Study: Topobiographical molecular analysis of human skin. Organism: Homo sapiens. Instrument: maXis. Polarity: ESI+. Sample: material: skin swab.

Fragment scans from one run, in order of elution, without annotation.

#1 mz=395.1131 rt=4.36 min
mz:104.1099 int:8
mz:109.0665 int:6
mz:123.0837 int:6
mz:135.0838 int:8
mz:166.0802 int:6
mz:169.1303 int:7
mz:205.0614 int:9
mz:220.0534 int:7
mz:231.1644 int:7
mz:249.0352 int:6
mz:255.1813 int:7
mz:295.2277 int:8
mz:310.1359 int:5
mz:313.2197 int:7
mz:334.9673 int:6
mz:335.1893 int:6
mz:337.1066 int:6
mz:351.2174 int:6
mz:359.2738 int:7
mz:365.0665 int:7
mz:368.2109 int:8
mz:377.2748 int:5
mz:380.0916 int:5
mz:381.0788 int:6
mz:381.2224 int:6
mz:392.2011 int:5
mz:393.2274 int:7
mz:395.1112 int:100

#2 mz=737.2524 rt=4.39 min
mz:95.0495 int:7
mz:113.0937 int:7
mz:125.0679 int:8
mz:129.0682 int:7
mz:147.1159 int:7
mz:162.0921 int:7
mz:175.1109 int:8
mz:209.0838 int:8
mz:209.1266 int:6
mz:229.0803 int:7
mz:237.1515 int:7
mz:263.0636 int:7
mz:267.1488 int:8
mz:303.1750 int:10
mz:306.2742 int:10
mz:335.0529 int:6
mz:362.1246 int:7
mz:365.1028 int:51
mz:365.1365 int:57
mz:365.1983 int:10
mz:366.1057 int:18
mz:366.1375 int:17
mz:366.1874 int:5
mz:367.1382 int:7
mz:367.2028 int:6
mz:383.1093 int:6
mz:395.1127 int:100
mz:396.1149 int:32
mz:397.1085 int:5
mz:416.1113 int:7
mz:459.2729 int:7
mz:503.0601 int:8
mz:735.3945 int:5

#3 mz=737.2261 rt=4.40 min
mz:125.0612 int:5
mz:137.0597 int:5
mz:186.1180 int:7
mz:187.1256 int:5
mz:225.1553 int:6
mz:232.1266 int:6
mz:237.0749 int:5
mz:246.1321 int:6
mz:275.1596 int:7
mz:279.1280 int:6
mz:279.1612 int:6
mz:287.1635 int:5
mz:335.0498 int:10
mz:336.0852 int:5
mz:350.0856 int:6
mz:363.1241 int:5
mz:365.0586 int:7
mz:365.0977 int:75
mz:366.1025 int:16
mz:378.4597 int:5
mz:380.0820 int:6
mz:383.1137 int:7
mz:395.1117 int:100
mz:396.1180 int:33
mz:397.1170 int:9
mz:413.1721 int:5
mz:415.0858 int:7
mz:415.2560 int:5
mz:446.9284 int:5
mz:498.1978 int:5
mz:541.3256 int:7
mz:543.6502 int:5
mz:591.9955 int:7
mz:612.8705 int:8
mz:618.4053 int:6
mz:673.4078 int:6

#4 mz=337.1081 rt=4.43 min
mz:91.0587 int:8
mz:107.0494 int:7
mz:110.9767 int:8
mz:196.0771 int:8
mz:199.1178 int:8
mz:221.1548 int:7
mz:239.0903 int:9
mz:246.1914 int:7
mz:278.1290 int:9
mz:335.2196 int:5
mz:337.1071 int:100

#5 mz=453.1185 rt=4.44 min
mz:103.0557 int:7
mz:163.0718 int:5
mz:163.1113 int:7
mz:176.0883 int:8
mz:197.1198 int:7
mz:224.0856 int:8
mz:258.0764 int:9
mz:301.1670 int:8
mz:316.2424 int:7
mz:350.2009 int:9
mz:351.2211 int:9
mz:359.2701 int:7
mz:378.1696 int:7
mz:410.1307 int:7
mz:417.2902 int:7
mz:423.0715 int:12
mz:431.1779 int:8
mz:433.2336 int:8
mz:438.0912 int:15
mz:439.0978 int:7
mz:451.2672 int:18
mz:453.1160 int:100

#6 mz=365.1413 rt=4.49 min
mz:105.0390 int:100
mz:109.0582 int:96
mz:149.1266 int:88
mz:155.1094 int:88
mz:249.0477 int:79
mz:267.1877 int:88
mz:303.1680 int:100
mz:317.2012 int:88
mz:341.1779 int:92
mz:348.2449 int:75
mz:363.2534 int:79

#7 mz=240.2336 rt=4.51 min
mz:105.0345 int:21
mz:106.0396 int:5
mz:109.9883 int:9
mz:117.0906 int:8
mz:133.0649 int:8
mz:135.1116 int:8
mz:155.0476 int:8
mz:163.0754 int:44
mz:176.9601 int:9
mz:183.1706 int:9
mz:210.1143 int:12
mz:223.1699 int:8
mz:224.2315 int:9
mz:228.1424 int:9
mz:240.2329 int:100

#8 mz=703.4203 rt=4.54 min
mz:240.2326 int:100
mz:241.2351 int:14
mz:301.2854 int:79
mz:302.2879 int:21
mz:425.1200 int:4

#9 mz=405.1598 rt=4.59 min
mz:127.0389 int:9
mz:165.0518 int:9
mz:166.0700 int:11
mz:173.0622 int:8
mz:178.0726 int:9
mz:182.0154 int:8
mz:183.0287 int:10
mz:191.0680 int:8
mz:205.0842 int:9
mz:211.0257 int:22
mz:215.1295 int:8
mz:217.1463 int:12
mz:241.0731 int:37
mz:252.0815 int:8
mz:255.0655 int:11
mz:256.0745 int:8
mz:268.1375 int:9
mz:287.0695 int:8
mz:295.1286 int:8
mz:313.0438 int:8
mz:315.0415 int:8
mz:315.2179 int:10
mz:327.0727 int:7
mz:329.0741 int:8
mz:329.1310 int:9
mz:331.0707 int:9
mz:345.0854 int:8
mz:346.0500 int:10
mz:371.0715 int:9
mz:372.0627 int:10
mz:385.1649 int:9
mz:388.1125 int:9
mz:396.2308 int:8
mz:403.1390 int:100
mz:403.1904 int:19
mz:403.2466 int:12

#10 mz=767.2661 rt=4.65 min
mz:129.0704 int:4
mz:175.1214 int:3
mz:184.0751 int:3
mz:203.0534 int:4
mz:265.1604 int:4
mz:296.1164 int:3
mz:307.1829 int:4
mz:333.9636 int:3
mz:335.0547 int:17
mz:350.0773 int:5
mz:364.9144 int:3
mz:364.9865 int:3
mz:365.0511 int:3
mz:365.1001 int:95
mz:365.1368 int:35
mz:366.1024 int:22
mz:367.1040 int:10
mz:367.2173 int:3
mz:368.1203 int:3
mz:395.0734 int:37
mz:396.0750 int:10
mz:408.4292 int:3
mz:425.1212 int:100
mz:425.1935 int:4
mz:425.9220 int:3
mz:426.1244 int:25
mz:427.1312 int:8
mz:467.7004 int:4
mz:473.2504 int:3
mz:494.2119 int:4
mz:535.1402 int:3
mz:590.0281 int:3
mz:679.7374 int:3
mz:763.9490 int:3

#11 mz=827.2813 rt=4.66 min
mz:105.0674 int:9
mz:123.0814 int:7
mz:141.0710 int:6
mz:189.1270 int:8
mz:219.1399 int:7
mz:234.1390 int:6
mz:297.1846 int:7
mz:315.1859 int:7
mz:332.9977 int:7
mz:337.8952 int:8
mz:363.1882 int:6
mz:385.2224 int:7
mz:395.0719 int:28
mz:396.0779 int:9
mz:425.1199 int:100
mz:426.1251 int:24
mz:427.1257 int:13
mz:440.2326 int:7
mz:443.1411 int:4
mz:455.0683 int:6
mz:462.2983 int:9
mz:481.3091 int:7
mz:484.2339 int:7
mz:485.2714 int:6
mz:498.2108 int:7
mz:502.9570 int:6
mz:521.3223 int:7
mz:528.1811 int:7
mz:587.1386 int:8
mz:753.4670 int:8
mz:768.2518 int:7

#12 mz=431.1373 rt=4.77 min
mz:102.0690 int:5
mz:139.0734 int:5
mz:170.0675 int:5
mz:183.0286 int:6
mz:211.0248 int:8
mz:225.0807 int:5
mz:235.0700 int:6
mz:242.1527 int:5
mz:245.9232 int:5
mz:255.0669 int:5
mz:258.0939 int:6
mz:267.0719 int:5
mz:272.0621 int:6
mz:278.0660 int:5
mz:285.9283 int:5
mz:287.0563 int:9
mz:288.0594 int:8
mz:289.0689 int:5
mz:301.0634 int:7
mz:311.0585 int:7
mz:314.0797 int:8
mz:315.0486 int:7
mz:329.0676 int:8
mz:330.0564 int:7
mz:341.0687 int:6
mz:342.0814 int:5
mz:343.0430 int:9
mz:345.0681 int:9
mz:357.0577 int:16
mz:358.0619 int:15
mz:385.0594 int:9
mz:387.0633 int:6
mz:401.0857 int:6
mz:403.0985 int:7
mz:429.2849 int:6
mz:431.1319 int:100

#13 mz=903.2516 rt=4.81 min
mz:119.0868 int:11
mz:142.0788 int:13
mz:195.1067 int:10
mz:215.1293 int:5
mz:249.1480 int:8
mz:279.1611 int:8
mz:403.0987 int:12
mz:425.2820 int:8
mz:431.7723 int:11
mz:455.1208 int:13
mz:469.2425 int:10
mz:471.1042 int:100
mz:472.1090 int:36
mz:472.2820 int:8
mz:473.1108 int:20
mz:473.1465 int:8
mz:475.2411 int:7
mz:629.3797 int:8
mz:648.3594 int:9
mz:717.4373 int:9
mz:725.0352 int:8
mz:737.0925 int:10
mz:756.6742 int:8

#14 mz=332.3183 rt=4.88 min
mz:98.9840 int:14
mz:105.0338 int:10
mz:141.0853 int:5
mz:148.0167 int:4
mz:149.0607 int:20
mz:155.1490 int:4
mz:157.1091 int:5
mz:174.0181 int:5
mz:174.9897 int:8
mz:175.9952 int:9
mz:176.9920 int:11
mz:196.9997 int:5
mz:206.1189 int:5
mz:213.0698 int:6
mz:213.1597 int:4
mz:219.0929 int:5
mz:220.0946 int:4
mz:232.9512 int:4
mz:243.2151 int:4
mz:254.0075 int:5
mz:270.2773 int:10
mz:279.2356 int:5
mz:293.0079 int:5
mz:298.2379 int:5
mz:308.1035 int:5
mz:313.0894 int:4
mz:317.1804 int:3
mz:330.1776 int:4
mz:332.3150 int:100

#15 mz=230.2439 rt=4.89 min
mz:105.0349 int:8
mz:133.0213 int:6
mz:143.9953 int:7
mz:146.9326 int:8
mz:149.0621 int:4
mz:154.0391 int:9
mz:155.0426 int:6
mz:158.9604 int:7
mz:186.9613 int:9
mz:191.0706 int:7
mz:195.0706 int:8
mz:202.1507 int:7
mz:212.0060 int:9
mz:218.0671 int:6
mz:228.2676 int:25
mz:230.2476 int:100

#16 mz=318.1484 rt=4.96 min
mz:97.9929 int:8
mz:112.0726 int:6
mz:121.0321 int:5
mz:137.1295 int:6
mz:139.1507 int:6
mz:147.0652 int:6
mz:149.0610 int:5
mz:155.1316 int:6
mz:175.1529 int:5
mz:205.1637 int:5
mz:206.1714 int:6
mz:250.2513 int:9
mz:254.2451 int:11
mz:255.2508 int:7
mz:256.2563 int:7
mz:262.2546 int:4
mz:263.2111 int:5
mz:263.2350 int:4
mz:264.2126 int:6
mz:268.2611 int:5
mz:275.1396 int:5
mz:280.2644 int:27
mz:281.2686 int:6
mz:289.0768 int:5
mz:298.2724 int:38
mz:299.2816 int:20
mz:300.2877 int:6
mz:301.1703 int:5
mz:315.3045 int:5
mz:316.2839 int:100
mz:318.1451 int:15

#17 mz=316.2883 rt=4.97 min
mz:95.0887 int:6
mz:105.0334 int:11
mz:113.0619 int:6
mz:123.1201 int:6
mz:137.0945 int:6
mz:147.1206 int:8
mz:149.0592 int:36
mz:150.0627 int:7
mz:156.1386 int:7
mz:165.0287 int:6
mz:200.1317 int:6
mz:204.0233 int:6
mz:205.1893 int:7
mz:225.2267 int:6
mz:238.1105 int:8
mz:245.1161 int:7
mz:245.2302 int:6
mz:250.2475 int:6
mz:254.2487 int:50
mz:255.2586 int:9
mz:263.2411 int:11
mz:274.1843 int:6
mz:279.1994 int:6
mz:280.2639 int:37
mz:281.2730 int:6
mz:282.2725 int:5
mz:283.1881 int:6
mz:284.1391 int:7
mz:297.2566 int:6
mz:298.2761 int:40
mz:299.2789 int:14
mz:307.1966 int:6
mz:308.1906 int:7
mz:311.0381 int:8
mz:314.3499 int:7
mz:316.2846 int:100

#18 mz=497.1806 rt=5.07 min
mz:127.0725 int:6
mz:151.0312 int:6
mz:177.0922 int:6
mz:209.1153 int:11
mz:212.1305 int:6
mz:233.0725 int:6
mz:253.1603 int:6
mz:261.1194 int:6
mz:270.1107 int:6
mz:287.1701 int:6
mz:317.2507 int:6
mz:344.3285 int:6
mz:371.1197 int:8
mz:390.0771 int:6
mz:422.7397 int:6
mz:427.3210 int:4
mz:435.2329 int:7
mz:451.1623 int:6
mz:471.3362 int:7
mz:481.3051 int:6
mz:495.2729 int:4
mz:497.1767 int:100

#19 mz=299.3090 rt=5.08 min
mz:123.1079 int:7
mz:135.1149 int:7
mz:149.0974 int:6
mz:149.1363 int:13
mz:179.1486 int:7
mz:180.8664 int:6
mz:210.9536 int:7
mz:214.1041 int:6
mz:230.2191 int:7
mz:237.0993 int:7
mz:239.1640 int:8
mz:239.2326 int:12
mz:240.2286 int:13
mz:253.1115 int:6
mz:257.2484 int:33
mz:258.2518 int:8
mz:259.1025 int:6
mz:262.1388 int:8
mz:268.2633 int:100
mz:269.2663 int:22
mz:270.2707 int:6
mz:275.2552 int:7
mz:276.1522 int:8
mz:279.2345 int:6
mz:282.2784 int:23
mz:283.0812 int:6
mz:283.2675 int:6
mz:297.2874 int:11
mz:299.3055 int:74

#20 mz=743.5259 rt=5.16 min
mz:268.2641 int:100
mz:269.2681 int:19
mz:329.3159 int:74
mz:330.3189 int:20
mz:331.3235 int:5
mz:371.3281 int:4
mz:415.2065 int:3
mz:437.1911 int:3

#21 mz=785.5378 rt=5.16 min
mz:268.2642 int:100
mz:269.2675 int:20
mz:371.3276 int:70
mz:372.3300 int:19

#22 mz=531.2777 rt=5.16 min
mz:91.0548 int:4
mz:103.0537 int:4
mz:104.0636 int:5
mz:105.0715 int:5
mz:107.0823 int:4
mz:111.0428 int:5
mz:113.0630 int:4
mz:114.1086 int:4
mz:117.0711 int:4
mz:119.0859 int:100
mz:120.0897 int:11
mz:133.0647 int:19
mz:133.8549 int:4
mz:134.0661 int:7
mz:144.0787 int:5
mz:149.1022 int:4
mz:171.0306 int:4
mz:187.1037 int:4
mz:199.1168 int:8
mz:225.0228 int:4
mz:235.1452 int:5
mz:237.1727 int:4
mz:251.1462 int:4
mz:261.1136 int:5
mz:263.1277 int:28
mz:267.0120 int:4
mz:271.0786 int:5
mz:307.1196 int:10
mz:395.1942 int:4
mz:397.1999 int:12
mz:398.2137 int:4
mz:411.1742 int:6
mz:434.1841 int:5
mz:493.3677 int:4
mz:529.3361 int:5
mz:531.2755 int:39

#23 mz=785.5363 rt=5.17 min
mz:268.2642 int:100
mz:269.2668 int:19
mz:371.3264 int:85
mz:372.3307 int:29
mz:373.3354 int:4
mz:437.2002 int:3

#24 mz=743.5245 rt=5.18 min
mz:98.9734 int:7
mz:119.0863 int:12
mz:135.0814 int:5
mz:141.1182 int:6
mz:169.1275 int:6
mz:179.1033 int:5
mz:199.1709 int:7
mz:227.1883 int:6
mz:268.2639 int:87
mz:269.2644 int:36
mz:270.2700 int:4
mz:281.1351 int:5
mz:293.2256 int:5
mz:328.3241 int:6
mz:328.3520 int:5
mz:329.3162 int:100
mz:330.3204 int:41
mz:331.1810 int:4
mz:331.3257 int:5
mz:375.9726 int:6
mz:415.2152 int:6
mz:416.2067 int:5
mz:419.2721 int:6
mz:432.2226 int:6
mz:437.1933 int:9
mz:438.2004 int:9
mz:439.2135 int:6
mz:473.2155 int:6
mz:505.0995 int:5
mz:524.8189 int:6
mz:592.7062 int:5
mz:625.3110 int:5
mz:687.3989 int:5
mz:709.4012 int:4
mz:710.4036 int:5

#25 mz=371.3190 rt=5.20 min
mz:163.1086 int:6
mz:179.1512 int:5
mz:201.0779 int:6
mz:211.1991 int:8
mz:227.1275 int:6
mz:233.1878 int:6
mz:254.2516 int:5
mz:265.2219 int:5
mz:268.2631 int:100
mz:269.2694 int:19
mz:270.2805 int:5
mz:295.1831 int:6
mz:324.3376 int:5
mz:339.2306 int:5
mz:369.2567 int:9
mz:369.3909 int:4

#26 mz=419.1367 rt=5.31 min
mz:109.0624 int:10
mz:135.0838 int:9
mz:137.0644 int:9
mz:149.0222 int:10
mz:164.0470 int:10
mz:165.0571 int:9
mz:177.0579 int:11
mz:189.0588 int:9
mz:190.0250 int:9
mz:204.0775 int:8
mz:216.1104 int:10
mz:228.0824 int:17
mz:228.9058 int:8
mz:231.1432 int:11
mz:247.0625 int:11
mz:272.0748 int:8
mz:275.0540 int:12
mz:275.0837 int:9
mz:284.0589 int:9
mz:303.2823 int:8
mz:306.1002 int:8
mz:313.0324 int:9
mz:327.0458 int:8
mz:328.0518 int:18
mz:328.2550 int:8
mz:331.0392 int:14
mz:344.0742 int:10
mz:345.1703 int:8
mz:355.0468 int:9
mz:356.0365 int:8
mz:359.0439 int:14
mz:375.2100 int:10
mz:389.0844 int:11
mz:389.7003 int:9
mz:417.1825 int:11
mz:419.1320 int:100

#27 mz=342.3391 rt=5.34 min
mz:105.0356 int:11
mz:106.0418 int:4
mz:132.9731 int:6
mz:149.0612 int:19
mz:150.9861 int:3
mz:153.9995 int:4
mz:163.0753 int:13
mz:164.0800 int:4
mz:181.1178 int:4
mz:197.0247 int:4
mz:223.0658 int:3
mz:239.0094 int:4
mz:248.0852 int:5
mz:251.1919 int:3
mz:257.2432 int:4
mz:265.0065 int:5
mz:267.0145 int:6
mz:267.0543 int:4
mz:268.2578 int:3
mz:269.0178 int:3
mz:282.0350 int:5
mz:283.0265 int:14
mz:284.0271 int:3
mz:285.0273 int:8
mz:287.0188 int:3
mz:300.1877 int:4
mz:307.1854 int:3
mz:326.2981 int:3
mz:340.1136 int:5
mz:342.3364 int:100

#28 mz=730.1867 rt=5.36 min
mz:105.0333 int:28
mz:106.0387 int:7
mz:109.1039 int:8
mz:121.1131 int:9
mz:149.0600 int:32
mz:149.1048 int:7
mz:160.9954 int:7
mz:179.0004 int:15
mz:180.0012 int:8
mz:188.0078 int:8
mz:191.0046 int:9
mz:197.0140 int:22
mz:212.9798 int:8
mz:215.0255 int:29
mz:219.0959 int:10
mz:223.0284 int:7
mz:229.0020 int:8
mz:274.0526 int:9
mz:307.1550 int:8
mz:312.0350 int:10
mz:337.1004 int:10
mz:337.2087 int:11
mz:345.0629 int:8
mz:395.7283 int:9
mz:413.2719 int:11
mz:414.2760 int:11
mz:416.0657 int:57
mz:417.0720 int:15
mz:427.0182 int:8
mz:434.0769 int:100
mz:435.0751 int:23
mz:569.2599 int:8
mz:573.7514 int:8
mz:650.4064 int:8
mz:695.4502 int:8
mz:730.1787 int:10

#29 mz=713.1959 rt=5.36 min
mz:95.0883 int:7
mz:105.0349 int:9
mz:149.0605 int:23
mz:167.1298 int:8
mz:178.9991 int:9
mz:199.1636 int:7
mz:214.9778 int:6
mz:217.0730 int:7
mz:223.0283 int:7
mz:256.0076 int:7
mz:261.9973 int:7
mz:267.0573 int:8
mz:273.0036 int:7
mz:285.0728 int:12
mz:302.1649 int:7
mz:326.8624 int:6
mz:335.1164 int:8
mz:338.1075 int:8
mz:353.2359 int:7
mz:357.2492 int:7
mz:396.1912 int:9
mz:399.0297 int:12
mz:399.0750 int:100
mz:399.7011 int:7
mz:400.0823 int:23
mz:400.6915 int:7
mz:401.0910 int:12
mz:417.0870 int:32
mz:418.0850 int:10
mz:419.0854 int:7
mz:454.2462 int:8
mz:481.1286 int:7
mz:557.2610 int:8
mz:559.2339 int:7
mz:581.6743 int:7
mz:711.3455 int:7

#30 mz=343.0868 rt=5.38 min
mz:97.0662 int:4
mz:105.0339 int:52
mz:106.0377 int:7
mz:119.0868 int:4
mz:149.0611 int:95
mz:150.0635 int:13
mz:150.9870 int:5
mz:163.0765 int:19
mz:164.0796 int:7
mz:181.0226 int:4
mz:194.9743 int:6
mz:195.0135 int:7
mz:203.0024 int:4
mz:212.9864 int:9
mz:213.9936 int:4
mz:214.9832 int:5
mz:220.9873 int:4
mz:226.9810 int:4
mz:227.9892 int:4
mz:238.9979 int:17
mz:242.0011 int:4
mz:245.1848 int:3
mz:265.0114 int:14
mz:266.0094 int:4
mz:267.0180 int:19
mz:269.0086 int:4
mz:270.0107 int:4
mz:281.0261 int:8
mz:283.0265 int:31
mz:284.0295 int:7
mz:285.0291 int:5
mz:286.0306 int:4
mz:287.0227 int:11
mz:341.0885 int:10
mz:341.2595 int:6
mz:343.0842 int:100

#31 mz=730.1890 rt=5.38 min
mz:105.0337 int:18
mz:137.1365 int:6
mz:149.0620 int:33
mz:150.0603 int:6
mz:160.9910 int:17
mz:179.0005 int:17
mz:197.0124 int:13
mz:217.0231 int:6
mz:223.1401 int:7
mz:239.1395 int:6
mz:283.0511 int:6
mz:301.0910 int:6
mz:312.0392 int:8
mz:325.1286 int:6
mz:327.0529 int:9
mz:337.2087 int:6
mz:353.0677 int:7
mz:402.0895 int:6
mz:414.0464 int:6
mz:416.0633 int:82
mz:417.0738 int:16
mz:417.2637 int:6
mz:418.0666 int:7
mz:425.1878 int:6
mz:431.9500 int:8
mz:433.1740 int:7
mz:434.0762 int:100
mz:435.0761 int:9
mz:436.0769 int:11
mz:437.0824 int:6
mz:438.0601 int:6
mz:535.3195 int:8
mz:547.0951 int:7
mz:691.4083 int:7
mz:706.3930 int:7
mz:730.1882 int:8

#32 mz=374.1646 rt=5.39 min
mz:105.0338 int:37
mz:106.0377 int:10
mz:149.0600 int:100
mz:150.0618 int:12
mz:161.0938 int:4
mz:194.1720 int:4
mz:231.1763 int:4
mz:253.0609 int:7
mz:255.0637 int:5
mz:255.2360 int:7
mz:299.0659 int:5
mz:315.1196 int:4
mz:317.0630 int:5
mz:337.0992 int:4
mz:371.2368 int:4
mz:371.3268 int:4
mz:372.3276 int:4

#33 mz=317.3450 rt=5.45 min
mz:97.1015 int:5
mz:99.0814 int:5
mz:101.0593 int:4
mz:105.0336 int:29
mz:106.0890 int:5
mz:107.0845 int:4
mz:117.0713 int:5
mz:129.0931 int:4
mz:135.1185 int:5
mz:137.0970 int:8
mz:137.1353 int:5
mz:139.1133 int:5
mz:145.0686 int:4
mz:149.0609 int:100
mz:149.1394 int:5
mz:150.0633 int:9
mz:150.9800 int:4
mz:151.1071 int:5
mz:151.1266 int:5
mz:161.1368 int:5
mz:163.1469 int:5
mz:165.1317 int:6
mz:167.1478 int:5
mz:179.1434 int:8
mz:185.1537 int:4
mz:193.1581 int:6
mz:196.0550 int:5
mz:245.2248 int:5
mz:258.8755 int:5
mz:263.2367 int:16
mz:281.2482 int:13
mz:288.1989 int:5
mz:290.1835 int:4
mz:296.1440 int:4
mz:298.3102 int:8
mz:300.2948 int:4

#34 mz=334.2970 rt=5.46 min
mz:97.1015 int:4
mz:99.0290 int:5
mz:105.0336 int:29
mz:106.0381 int:5
mz:141.1231 int:4
mz:149.0600 int:100
mz:150.0635 int:23
mz:163.1494 int:4
mz:165.1592 int:5
mz:178.0992 int:5
mz:181.0484 int:5
mz:181.9269 int:5
mz:185.1510 int:4
mz:189.1600 int:4
mz:197.1589 int:4
mz:209.0781 int:5
mz:211.1068 int:5
mz:235.1961 int:5
mz:245.2254 int:8
mz:246.2352 int:5
mz:247.1220 int:6
mz:263.2302 int:3
mz:271.2033 int:6
mz:281.2502 int:7
mz:290.9697 int:6
mz:299.2547 int:6
mz:315.7124 int:5
mz:332.1876 int:4
mz:332.3170 int:15

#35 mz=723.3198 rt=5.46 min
mz:115.0771 int:5
mz:123.0396 int:5
mz:123.1234 int:6
mz:131.0704 int:4
mz:132.0578 int:5
mz:141.0712 int:5
mz:155.0831 int:7
mz:165.0723 int:5
mz:169.0993 int:5
mz:174.1022 int:5
mz:183.1141 int:7
mz:199.1712 int:6
mz:203.0082 int:5
mz:211.1473 int:5
mz:225.1612 int:13
mz:230.1438 int:4
mz:255.0639 int:5
mz:278.1060 int:4
mz:285.1864 int:5
mz:293.0421 int:5
mz:308.9208 int:5
mz:337.0592 int:5
mz:337.1062 int:100
mz:337.2356 int:8
mz:338.1083 int:45
mz:339.1142 int:7
mz:339.2510 int:7
mz:340.1946 int:6
mz:345.2018 int:11
mz:353.2225 int:6
mz:409.2017 int:9
mz:410.1961 int:6
mz:419.0528 int:4
mz:585.2957 int:7
mz:645.3051 int:18
mz:646.3142 int:10

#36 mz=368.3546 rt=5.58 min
mz:99.0447 int:6
mz:102.0891 int:8
mz:109.0664 int:4
mz:150.9676 int:4
mz:152.1179 int:4
mz:166.0903 int:4
mz:167.0860 int:4
mz:174.1256 int:4
mz:181.0536 int:4
mz:199.1706 int:13
mz:235.1227 int:5
mz:256.1570 int:4
mz:268.1960 int:6
mz:322.1456 int:4
mz:324.3209 int:3
mz:335.2181 int:4
mz:354.2978 int:4
mz:366.1408 int:12
mz:366.2380 int:4
mz:368.3507 int:100

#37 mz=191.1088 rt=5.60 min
mz:91.0539 int:4
mz:99.0288 int:5
mz:107.0466 int:5
mz:115.0536 int:8
mz:117.0683 int:7
mz:119.0522 int:3
mz:119.0863 int:7
mz:128.0615 int:3
mz:130.0774 int:4
mz:132.0531 int:4
mz:135.0824 int:22
mz:136.0862 int:4
mz:144.0644 int:6
mz:145.0640 int:3
mz:145.0852 int:4
mz:147.0836 int:3
mz:148.9857 int:5
mz:154.0464 int:5
mz:157.0672 int:4
mz:161.0937 int:4
mz:169.0655 int:7
mz:170.0907 int:5
mz:173.0994 int:5
mz:178.1122 int:5
mz:191.1066 int:100

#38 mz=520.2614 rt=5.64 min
mz:93.0712 int:10
mz:98.9825 int:12
mz:104.1053 int:60
mz:105.0345 int:23
mz:105.0716 int:19
mz:107.0474 int:10
mz:125.0008 int:69
mz:126.0035 int:10
mz:133.0971 int:12
mz:143.0117 int:10
mz:161.1013 int:12
mz:163.0704 int:13
mz:166.0592 int:26
mz:171.1009 int:10
mz:173.1433 int:10
mz:184.0744 int:100
mz:185.0760 int:8
mz:198.9158 int:12
mz:199.1795 int:11
mz:206.0847 int:10
mz:221.1222 int:10
mz:252.1351 int:11
mz:263.1635 int:10
mz:298.1864 int:12
mz:303.1576 int:12
mz:321.1703 int:10
mz:334.2216 int:12
mz:367.7074 int:13
mz:408.3247 int:10
mz:480.4790 int:12
mz:482.1321 int:11
mz:498.4885 int:9
mz:502.3326 int:40
mz:507.5065 int:16
mz:508.0038 int:11
mz:518.2710 int:14

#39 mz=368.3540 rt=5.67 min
mz:109.1018 int:7
mz:159.1190 int:7
mz:179.0316 int:7
mz:191.0871 int:7
mz:196.1663 int:7
mz:209.1212 int:9
mz:231.0495 int:8
mz:237.1484 int:7
mz:270.2153 int:8
mz:301.0704 int:7
mz:305.1687 int:7
mz:307.1411 int:7
mz:325.1932 int:7
mz:328.1074 int:9
mz:331.2262 int:7
mz:365.1307 int:6
mz:366.1393 int:16
mz:368.3530 int:100

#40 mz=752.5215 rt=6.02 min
mz:95.0843 int:6
mz:105.0695 int:4
mz:129.0703 int:4
mz:149.0270 int:5
mz:150.0992 int:4
mz:151.1020 int:4
mz:167.1040 int:4
mz:177.1159 int:5
mz:190.1235 int:4
mz:233.1912 int:4
mz:259.2177 int:5
mz:287.1801 int:7
mz:319.0130 int:4
mz:321.2327 int:6
mz:329.1378 int:4
mz:341.1997 int:4
mz:347.1675 int:4
mz:351.1947 int:4
mz:359.1982 int:4
mz:363.2640 int:4
mz:365.1378 int:8
mz:372.3116 int:4
mz:375.2020 int:4
mz:437.2717 int:5
mz:473.2891 int:4
mz:522.6941 int:4
mz:544.7675 int:4
mz:577.8586 int:4
mz:579.2933 int:4
mz:601.0461 int:5
mz:728.4276 int:4
mz:735.2959 int:4
mz:735.4923 int:19
mz:736.4954 int:6
mz:737.5133 int:4
mz:752.5142 int:100
